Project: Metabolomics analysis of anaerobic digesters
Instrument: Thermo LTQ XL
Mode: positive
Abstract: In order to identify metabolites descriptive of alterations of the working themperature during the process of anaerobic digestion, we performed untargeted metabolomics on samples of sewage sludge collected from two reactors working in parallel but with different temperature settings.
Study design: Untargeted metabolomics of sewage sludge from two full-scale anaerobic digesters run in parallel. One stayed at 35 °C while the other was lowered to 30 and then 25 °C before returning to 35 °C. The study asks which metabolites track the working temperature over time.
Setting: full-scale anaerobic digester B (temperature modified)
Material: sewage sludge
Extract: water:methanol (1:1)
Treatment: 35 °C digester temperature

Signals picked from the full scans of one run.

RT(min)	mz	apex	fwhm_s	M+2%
11.50	610.179	1.8e4	14	-
11.51	105.042	2.3e5	34	-
11.51	326.068	4.7e4	23	-
11.51	510.057	1.5e4	8	-
11.53	60.044	3.4e5	24	-
11.53	81.988	4.2e4	11	-
11.53	193.143	9.5e3	11	-
11.56	278.921	1.9e4	28	-
11.56	443.628	1.6e4	12	-
11.58	64.015	6.6e4	4	-
11.58	82.026	4.0e4	11	-
11.58	164.920	2.3e4	10	-
11.58	286.128	1.5e4	14	-
11.58	699.105	1.2e4	6	-
11.60	74.096	1.6e5	24	-
11.60	325.072	6.6e4	11	-
11.60	331.081	5.4e4	22	-
11.60	426.988	2.3e4	13	-
11.61	286.120	6.0e4	13	-
11.61	601.189	1.9e4	4	-
11.61	164.113	1.9e4	13	-
11.61	104.999	1.4e4	13	-
11.61	144.927	1.3e4	17	-
11.63	104.107	2.1e5	11	-
11.63	286.970	2.0e4	26	-
11.63	164.948	1.4e4	9	-
11.63	216.063	1.3e4	6	-
11.63	347.055	1.2e4	14	-
11.64	204.967	2.9e4	30	-
11.64	222.152	1.6e4	25	-
11.64	141.113	1.4e4	15	-
11.64	140.068	1.2e4	16	-
11.64	459.137	1.1e4	8	-
11.64	153.063	9.4e3	10	-
11.66	122.964	5.1e4	47	-
11.66	300.946	3.1e4	18	-
11.66	388.036	1.9e4	25	-
11.66	308.080	1.9e4	17	-
11.66	215.125	1.1e4	6	-
11.67	180.987	4.0e4	40	-
11.67	148.060	1.9e4	17	-
11.67	82.945	1.5e4	9	-
11.69	562.110	1.2e4	12	-
11.70	130.159	3.5e5	27	-
11.70	218.943	5.5e4	47	-
11.70	164.106	2.1e4	17	-
11.70	345.169	1.3e4	13	-
11.70	164.113	1.3e4	7	-
11.73	326.068	7.5e4	6	-
11.73	308.105	4.2e4	13	-
11.73	285.974	1.8e4	44	-
11.73	120.968	1.7e4	4	-
11.73	79.989	1.6e4	21	-
11.73	178.924	1.6e4	4	-
11.75	114.091	2.0e4	39	-
11.75	368.051	1.7e4	33	-
11.75	324.063	1.5e4	4	-
11.75	201.026	1.2e4	4	-
11.76	308.079	2.3e4	34	-
11.76	308.111	2.0e4	38	-
11.76	277.062	1.4e4	38	-
11.77	195.079	1.7e5	16	-
11.77	288.117	3.7e4	25	-
11.77	428.054	3.1e4	42	-
11.77	451.616	1.2e4	7	-
11.79	609.175	1.0e5	54	-
11.79	96.921	2.9e4	21	-
11.79	391.103	2.3e4	7	-
11.79	203.972	1.5e4	21	-
11.79	255.017	1.4e4	8	-
11.79	615.185	1.1e4	6	-
11.79	173.078	8.5e3	6	-
11.80	233.036	2.4e4	15	-
11.80	239.043	2.3e4	13	-
11.80	346.163	1.7e4	7	-
11.80	106.996	1.5e4	15	-
11.80	448.979	1.4e4	6	-
11.80	320.094	1.1e4	6	-
11.82	217.061	8.8e4	14	-
11.82	212.106	2.4e4	14	-
11.82	146.094	1.5e4	31	-
11.82	463.302	1.5e4	11	-
11.82	199.180	1.2e4	14	-
11.82	321.047	9.3e3	7	-
11.83	308.089	4.8e4	18	-
11.83	611.172	2.1e4	28	-
11.85	346.051	8.6e4	50	-
11.85	105.995	5.1e4	12	-
11.85	610.177	2.9e4	20	-
11.85	266.157	1.4e4	12	-
11.86	80.948	4.1e4	5	-
11.86	286.098	2.4e4	26	-
11.88	286.102	2.5e4	12	-
11.88	382.028	2.2e4	38	-
11.88	199.039	1.7e4	11	-
11.88	131.162	1.6e4	7	-
11.89	164.113	2.4e4	4	-
11.89	452.148	2.0e4	14	-
11.89	324.076	1.9e4	9	-
11.89	77.071	1.3e4	9	-
